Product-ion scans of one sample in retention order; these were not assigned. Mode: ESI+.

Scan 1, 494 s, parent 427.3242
```text
57.0724 [6]
118.9189 [17]
139.1102 [46]
162.9483 [126]
180.9541 [32]
184.0696 [21]
240.0378 [61]
264.2668 [185]
418.3206 [188]
427.3290 [1000]
```

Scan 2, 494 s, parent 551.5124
```text
107.0501 [124]
108.0534 [67]
108.0649 [24]
109.0532 [24]
149.0599 [152]
149.0759 [20]
150.0633 [173]
151.0659 [104]
152.0684 [50]
164.1151 [32]
167.0699 [103]
168.0722 [77]
169.0758 [72]
419.3414 [23]
420.3536 [145]
421.3606 [445]
422.3633 [484]
476.4170 [35]
476.4343 [24]
477.4225 [335]
477.5001 [20]
478.4236 [1000]
534.4823 [172]
551.5150 [889]
```

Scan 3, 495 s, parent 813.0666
```text
71.0866 [20]
184.0718 [1000]
185.0749 [151]
264.2665 [164]
614.6277 [79]
632.6292 [190]
632.6649 [80]
669.6125 [41]
671.6194 [378]
671.6419 [93]
777.5778 [89]
788.6107 [22]
794.6640 [90]
794.6870 [464]
795.6335 [22]
795.6809 [90]
795.7090 [67]
```

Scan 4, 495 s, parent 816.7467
```text
125.0001 [42]
184.0734 [1000]
185.0764 [294]
798.6905 [124]
814.0792 [89]
```

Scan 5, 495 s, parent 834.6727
```text
184.0736 [15]
392.3859 [8]
518.8601 [11]
614.6233 [37]
632.6263 [43]
693.6315 [7]
794.5704 [9]
805.1364 [47]
805.1726 [10]
805.6441 [11]
832.0021 [9]
834.6725 [1000]
```

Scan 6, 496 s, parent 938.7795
```text
113.1331 [23]
149.0234 [169]
149.0597 [28]
167.0330 [52]
167.0699 [31]
261.1496 [35]
279.1593 [99]
391.2847 [1000]
408.3090 [42]
419.3539 [213]
475.4145 [394]
531.4755 [78]
548.5025 [580]
880.6694 [21]
935.6318 [22]
938.7718 [303]
```

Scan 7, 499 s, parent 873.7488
```text
184.0733 [149]
815.6982 [1000]
873.7509 [168]
```

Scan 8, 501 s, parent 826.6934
```text
184.0741 [247]
391.2838 [21]
553.4019 [37]
575.4933 [42]
575.5112 [20]
632.6203 [26]
654.6174 [128]
778.6069 [222]
808.5693 [23]
809.6307 [53]
815.6994 [1000]
816.7100 [64]
```

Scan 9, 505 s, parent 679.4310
```text
367.3340 [30]
369.3553 [60]
370.3554 [72]
455.1767 [131]
511.2418 [1000]
567.3000 [546]
623.3642 [423]
679.4312 [950]
```

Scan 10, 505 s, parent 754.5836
```text
135.1160 [26]
147.1163 [22]
161.1313 [37]
243.2086 [31]
257.2274 [20]
287.2713 [24]
333.1942 [28]
351.1998 [56]
369.3508 [1000]
401.3240 [32]
701.5356 [23]
719.5372 [391]
736.5888 [38]
737.5471 [56]
754.5877 [669]
```

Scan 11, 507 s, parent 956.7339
```text
199.1455 [10]
265.1953 [15]
285.2250 [12]
337.2730 [42]
577.4956 [13]
577.5178 [25]
578.5201 [40]
579.5217 [34]
595.4772 [15]
603.5389 [15]
605.5359 [10]
619.4715 [74]
621.4838 [268]
623.4977 [9]
637.4719 [12]
638.4736 [15]
639.4813 [23]
641.4631 [20]
647.4834 [15]
664.5050 [10]
665.5115 [21]
811.6758 [10]
821.6646 [17]
903.7426 [153]
921.6919 [335]
939.7032 [12]
953.6577 [10]
956.7266 [1000]
```

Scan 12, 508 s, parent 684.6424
```text
88.1131 [8]
264.2670 [21]
265.2510 [9]
282.2798 [47]
300.2965 [10]
316.2814 [27]
341.0154 [27]
355.0664 [17]
369.3515 [37]
370.3500 [14]
384.3878 [11]
429.0887 [27]
630.6160 [16]
648.6236 [132]
666.6391 [411]
667.4842 [10]
684.6484 [1000]
```

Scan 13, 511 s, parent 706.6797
```text
59.0630 [107]
88.1136 [9]
147.1206 [15]
161.1299 [6]
184.1129 [5]
264.2635 [7]
301.2130 [11]
302.2179 [12]
319.2279 [13]
320.2305 [18]
321.2334 [11]
336.2162 [9]
337.2431 [25]
338.2339 [11]
338.2495 [7]
369.3487 [107]
370.3537 [137]
371.3580 [24]
371.3698 [11]
371.3824 [6]
630.6140 [30]
671.5781 [9]
688.5523 [9]
689.5670 [35]
689.5997 [13]
706.6779 [1000]
```

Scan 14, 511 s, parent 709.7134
```text
88.1140 [263]
264.2671 [59]
306.2120 [14]
341.2209 [68]
369.3528 [55]
370.3524 [50]
586.5967 [38]
604.6066 [143]
622.6187 [26]
692.4910 [52]
692.5132 [14]
692.5830 [55]
709.7115 [1000]
```

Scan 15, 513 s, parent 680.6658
```text
147.1189 [21]
277.2144 [30]
295.2279 [47]
369.3492 [252]
370.3572 [31]
383.1389 [23]
383.3156 [32]
407.3185 [32]
439.1996 [81]
495.2639 [204]
551.3274 [267]
575.4949 [35]
607.3901 [329]
663.4495 [1000]
663.5754 [58]
680.6652 [251]
```

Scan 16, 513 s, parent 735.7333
```text
88.1133 [228]
135.1168 [8]
136.1138 [8]
184.0714 [25]
204.1848 [10]
252.2666 [13]
264.2688 [42]
282.2747 [17]
282.2936 [9]
288.2781 [9]
301.2191 [13]
367.2439 [44]
369.3507 [95]
369.3713 [7]
370.3513 [118]
381.3452 [46]
382.3604 [35]
384.3598 [42]
391.2805 [7]
630.6223 [165]
648.6077 [32]
648.6268 [9]
648.6512 [11]
675.5590 [19]
700.5428 [50]
718.5128 [24]
718.5966 [44]
735.7313 [1000]
```

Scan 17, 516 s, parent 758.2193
```text
147.0661 [11]
149.0460 [9]
184.0729 [15]
207.0299 [10]
221.0847 [37]
225.0425 [5]
267.0001 [7]
281.0509 [139]
295.1012 [10]
299.0608 [30]
326.9647 [12]
341.0183 [67]
355.0696 [51]
359.0278 [12]
415.0367 [58]
429.0878 [90]
475.0071 [8]
503.1054 [140]
741.1909 [5]
758.2203 [1000]
```

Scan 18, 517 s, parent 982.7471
```text
265.1950 [12]
267.2123 [12]
283.2062 [14]
285.2186 [10]
309.2242 [13]
337.2725 [26]
601.5197 [10]
603.5330 [25]
604.5411 [11]
619.4720 [57]
621.4848 [224]
645.4835 [39]
647.5025 [145]
663.4910 [16]
665.5159 [10]
667.4557 [13]
667.4833 [11]
667.5060 [9]
795.6410 [10]
929.7545 [48]
947.7088 [417]
951.6293 [9]
965.7070 [11]
965.7499 [9]
982.7427 [1000]
```

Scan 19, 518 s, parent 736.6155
```text
88.1141 [112]
135.1167 [34]
147.1186 [67]
161.1328 [57]
203.1812 [32]
233.2240 [41]
243.2102 [55]
287.2721 [75]
301.2163 [50]
319.2306 [74]
333.1992 [28]
346.2696 [36]
367.3384 [77]
369.3508 [834]
370.3671 [59]
371.3699 [38]
383.3668 [1000]
431.2832 [30]
549.4774 [29]
551.4460 [90]
669.5577 [185]
683.5673 [77]
687.5721 [65]
701.5856 [287]
703.5686 [86]
718.6085 [69]
719.5736 [175]
736.6062 [835]
```

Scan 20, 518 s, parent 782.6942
```text
88.1138 [211]
102.1281 [282]
125.0002 [42]
135.1131 [39]
184.0735 [1000]
186.1163 [41]
203.1793 [70]
219.1677 [50]
351.1915 [170]
369.3505 [438]
397.3808 [352]
397.4080 [128]
432.3537 [78]
577.5202 [91]
599.4832 [203]
714.8773 [60]
722.5921 [132]
723.4708 [183]
723.5006 [101]
747.5735 [434]
765.5695 [146]
765.6300 [115]
780.0773 [84]
```

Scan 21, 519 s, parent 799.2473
```text
59.0632 [100]
113.1318 [21]
149.0238 [90]
150.0276 [41]
167.0345 [29]
168.0381 [20]
261.1470 [11]
262.1584 [11]
279.1564 [67]
280.1568 [20]
391.2612 [16]
391.2844 [304]
392.2904 [324]
408.3149 [28]
409.3152 [19]
761.5272 [7]
799.2491 [1000]
```

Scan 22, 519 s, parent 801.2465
```text
59.0635 [76]
149.0263 [11]
150.0264 [7]
157.0845 [7]
184.0725 [213]
219.1747 [72]
369.3542 [25]
392.2937 [17]
728.4619 [23]
741.5342 [39]
741.5457 [16]
783.6578 [16]
784.5075 [40]
801.2513 [1000]
```

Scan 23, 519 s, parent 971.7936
```text
59.0628 [16]
340.1966 [10]
370.3549 [12]
577.5193 [18]
577.5503 [28]
578.5219 [41]
604.5389 [35]
622.2753 [14]
654.4656 [45]
727.5591 [11]
728.5704 [15]
846.5410 [30]
870.6874 [36]
876.6199 [16]
885.6733 [16]
909.5336 [20]
911.5416 [12]
911.6290 [16]
918.7222 [23]
918.7607 [18]
935.6960 [17]
935.7426 [12]
936.6942 [81]
936.7347 [86]
954.7386 [23]
963.6812 [13]
963.7144 [17]
971.7900 [1000]
```

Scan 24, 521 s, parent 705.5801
```text
161.1325 [29]
175.1513 [22]
215.1811 [16]
243.2095 [19]
319.2271 [35]
337.2384 [243]
369.3499 [785]
370.3535 [33]
705.5725 [1000]
```

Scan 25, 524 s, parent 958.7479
```text
283.2056 [24]
285.2174 [15]
337.2744 [44]
339.2896 [19]
597.4846 [44]
619.4688 [57]
621.4828 [156]
623.5020 [258]
643.4679 [32]
905.7067 [17]
905.7753 [14]
923.7098 [667]
940.7400 [23]
958.7406 [1000]
```

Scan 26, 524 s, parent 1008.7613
```text
291.2097 [18]
309.2266 [18]
337.2701 [30]
365.2502 [10]
369.3590 [18]
645.4802 [73]
647.5003 [414]
663.4794 [9]
669.4896 [27]
671.5019 [29]
693.4960 [23]
955.7630 [36]
955.7876 [16]
973.7197 [307]
974.2090 [15]
990.7361 [16]
991.7817 [9]
1008.7603 [1000]
```

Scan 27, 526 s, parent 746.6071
```text
147.1167 [21]
161.1345 [40]
184.0711 [24]
243.2099 [31]
257.2308 [27]
259.2378 [32]
287.2729 [28]
343.2278 [32]
361.2343 [43]
369.3508 [1000]
397.3778 [67]
686.5521 [27]
686.5734 [22]
711.5698 [54]
729.5685 [45]
746.6020 [591]
```

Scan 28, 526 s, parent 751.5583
```text
71.0636 [8]
88.1135 [27]
149.1315 [9]
163.0741 [8]
302.2254 [9]
319.2297 [10]
320.2244 [7]
334.1994 [7]
343.1469 [9]
369.3561 [52]
370.3590 [32]
383.1956 [14]
383.2171 [32]
383.2361 [10]
384.3662 [18]
391.2809 [8]
395.3745 [16]
396.0932 [6]
397.3794 [101]
398.3843 [128]
564.4896 [21]
698.5676 [16]
698.5935 [12]
710.3633 [65]
716.5873 [34]
716.6163 [24]
749.1398 [11]
751.5558 [1000]
```

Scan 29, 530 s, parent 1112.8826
```text
301.2169 [48]
319.2281 [52]
337.2384 [45]
369.3506 [1000]
370.3589 [33]
391.2830 [21]
669.5621 [48]
687.5682 [140]
705.4965 [28]
705.5577 [28]
705.5878 [35]
722.6077 [690]
808.5800 [97]
1112.8743 [334]
```

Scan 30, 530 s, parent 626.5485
```text
135.1128 [27]
147.1159 [22]
161.1338 [33]
223.1653 [23]
229.1924 [31]
241.1815 [181]
243.2153 [36]
259.2382 [21]
369.3525 [1000]
591.5674 [28]
609.5297 [76]
626.5450 [354]
```

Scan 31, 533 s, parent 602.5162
```text
88.1138 [338]
212.1177 [51]
567.5617 [42]
600.5619 [43]
602.5193 [1000]
```

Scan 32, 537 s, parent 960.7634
```text
267.2113 [18]
283.2054 [17]
285.2192 [32]
337.2732 [47]
339.2899 [40]
599.5004 [127]
621.4865 [123]
623.5023 [284]
625.5149 [212]
643.4738 [26]
645.4847 [41]
925.7237 [854]
942.7567 [18]
960.7567 [1000]
```

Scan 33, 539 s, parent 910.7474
```text
265.1940 [20]
283.2047 [55]
313.2737 [24]
337.2752 [21]
549.4897 [78]
573.4823 [82]
575.5020 [917]
595.4700 [73]
599.5028 [43]
613.4792 [55]
619.4731 [107]
621.4833 [20]
875.7081 [835]
893.7228 [87]
910.7412 [1000]
```

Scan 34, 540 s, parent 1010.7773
```text
291.2079 [22]
309.2208 [34]
339.2885 [30]
603.5316 [18]
647.5001 [73]
647.5165 [18]
649.5171 [763]
923.7224 [30]
957.8274 [19]
975.7375 [396]
992.7745 [18]
1010.7773 [1000]
```

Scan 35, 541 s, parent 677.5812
```text
59.0634 [144]
59.0732 [28]
263.2570 [30]
264.2675 [144]
265.2729 [107]
274.2715 [20]
282.2714 [41]
329.3356 [30]
347.1724 [65]
369.3595 [91]
385.2253 [64]
441.2765 [82]
441.2963 [52]
579.5316 [109]
591.4006 [80]
617.1821 [184]
617.2027 [20]
629.6387 [62]
641.6305 [135]
647.4568 [574]
647.6037 [63]
659.6517 [1000]
660.5559 [53]
677.5765 [892]
```

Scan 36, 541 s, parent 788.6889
```text
88.1134 [49]
100.1124 [10]
102.1285 [364]
184.0727 [78]
357.1720 [22]
639.5299 [10]
753.6531 [11]
788.6844 [1000]
```

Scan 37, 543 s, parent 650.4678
```text
252.2635 [11]
264.2677 [153]
282.2778 [29]
443.3017 [19]
444.2960 [13]
602.6187 [15]
614.6240 [34]
632.6296 [449]
650.4648 [1000]
```

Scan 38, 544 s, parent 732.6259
```text
88.1146 [207]
120.9930 [61]
135.1169 [57]
147.1196 [89]
149.1329 [45]
184.0710 [108]
203.1754 [92]
243.2047 [62]
257.2263 [48]
325.2754 [44]
335.2144 [62]
336.2300 [56]
369.3482 [1000]
370.3556 [838]
371.3571 [598]
393.3807 [55]
397.3779 [113]
445.2972 [52]
646.6639 [109]
669.5694 [61]
697.5765 [291]
697.6293 [57]
714.6091 [311]
715.5397 [74]
715.5781 [148]
715.6158 [82]
725.5665 [66]
730.2715 [149]
```

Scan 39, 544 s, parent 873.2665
```text
59.0631 [77]
184.0734 [92]
280.1303 [11]
336.1964 [43]
575.4597 [16]
576.5267 [32]
613.4774 [25]
709.5728 [9]
786.5757 [28]
786.6017 [145]
803.1755 [38]
855.7020 [111]
855.7283 [176]
855.7648 [49]
856.7333 [79]
873.2607 [1000]
```

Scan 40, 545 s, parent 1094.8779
```text
205.1935 [24]
287.2749 [23]
301.2159 [105]
367.3384 [87]
369.3504 [1000]
391.2773 [51]
669.5594 [590]
687.5630 [27]
704.5591 [21]
704.5953 [379]
1094.8616 [314]
```

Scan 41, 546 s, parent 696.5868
```text
135.1168 [24]
147.1174 [28]
161.1335 [26]
233.2265 [23]
243.2144 [21]
287.2720 [20]
293.2116 [75]
310.3108 [22]
311.2211 [94]
327.2346 [21]
328.3203 [21]
369.3516 [1000]
370.3549 [146]
660.6634 [24]
661.5676 [35]
678.6722 [204]
679.5646 [43]
696.5850 [938]
```

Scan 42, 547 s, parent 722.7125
```text
59.0633 [332]
60.0643 [32]
147.1159 [33]
149.1311 [36]
175.1475 [33]
217.1940 [29]
259.2400 [25]
317.2108 [22]
319.2301 [59]
337.2370 [44]
367.3320 [23]
369.3513 [786]
370.3555 [219]
371.3596 [156]
425.3256 [23]
575.4999 [23]
581.5466 [57]
607.5660 [50]
687.5687 [108]
687.6016 [67]
687.6254 [69]
704.6870 [92]
704.7172 [27]
705.5140 [37]
705.5499 [52]
705.5763 [120]
705.6616 [27]
722.7087 [1000]
```

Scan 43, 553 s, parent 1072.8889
```text
149.0242 [36]
279.2336 [50]
367.3348 [514]
369.3521 [1000]
370.3565 [30]
383.3313 [121]
384.3282 [45]
391.2838 [162]
647.5710 [524]
664.5950 [134]
682.6148 [174]
1072.8785 [706]
```

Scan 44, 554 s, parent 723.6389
```text
59.0642 [105]
135.1202 [8]
243.2145 [7]
319.2336 [8]
320.2254 [8]
343.2152 [10]
369.3494 [46]
370.3615 [40]
371.3535 [17]
450.3593 [7]
578.5186 [18]
688.5743 [6]
688.6428 [8]
705.6482 [11]
706.4807 [23]
706.5408 [11]
721.3004 [14]
723.6376 [1000]
```

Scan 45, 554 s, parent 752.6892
```text
88.1135 [329]
365.1525 [23]
366.1570 [20]
369.3496 [8]
383.1621 [14]
384.1685 [13]
678.5640 [8]
717.5686 [11]
734.5040 [7]
734.6158 [19]
752.6874 [1000]
```

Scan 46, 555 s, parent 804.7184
```text
88.1125 [21]
102.1299 [59]
116.1437 [911]
184.0717 [34]
317.2044 [21]
357.1513 [58]
358.1566 [43]
369.3449 [27]
369.3649 [25]
370.3632 [44]
744.4939 [51]
769.7622 [27]
804.7075 [1000]
```

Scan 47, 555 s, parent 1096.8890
```text
303.2317 [73]
367.3354 [91]
369.3515 [1000]
391.2834 [115]
671.5738 [589]
688.5993 [21]
706.6102 [362]
1096.8850 [224]
```

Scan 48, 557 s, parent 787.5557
```text
184.0730 [699]
185.0779 [129]
341.1797 [576]
359.1894 [1000]
369.3538 [192]
377.2043 [80]
769.7461 [78]
785.0575 [35]
```

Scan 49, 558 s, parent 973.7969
```text
161.1313 [6]
175.1484 [6]
203.1776 [6]
217.2006 [6]
285.2265 [8]
303.2323 [25]
367.3405 [5]
369.3521 [124]
441.2998 [8]
481.3412 [5]
587.4303 [8]
587.4549 [9]
605.4543 [172]
640.6245 [12]
671.5741 [13]
685.5214 [8]
938.7548 [9]
970.6231 [6]
970.7045 [15]
973.7972 [1000]
```

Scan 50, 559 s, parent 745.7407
```text
59.0634 [15]
88.1135 [721]
383.3670 [133]
384.3704 [167]
687.5601 [32]
710.5896 [37]
710.6224 [18]
745.7360 [1000]
```

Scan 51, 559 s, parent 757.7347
```text
69.0462 [84]
100.1133 [116]
184.0741 [22]
281.0492 [28]
337.2407 [231]
338.2448 [216]
355.2537 [117]
356.2506 [63]
361.3510 [22]
369.3552 [47]
397.2901 [32]
416.3050 [34]
637.5248 [22]
696.5691 [31]
697.5862 [1000]
715.5902 [103]
722.6280 [22]
739.6161 [56]
757.7424 [639]
```

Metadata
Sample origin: Rattus norvegicus
Study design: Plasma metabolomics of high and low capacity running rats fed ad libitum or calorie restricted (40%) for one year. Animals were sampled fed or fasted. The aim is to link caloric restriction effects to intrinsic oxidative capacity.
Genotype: high capacity runner
Treatment: caloric restriction 40%
Feeding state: Fast
Time: 52 weeks of diet
Method: reversed phase LC-QTOF
Material: plasma
Study: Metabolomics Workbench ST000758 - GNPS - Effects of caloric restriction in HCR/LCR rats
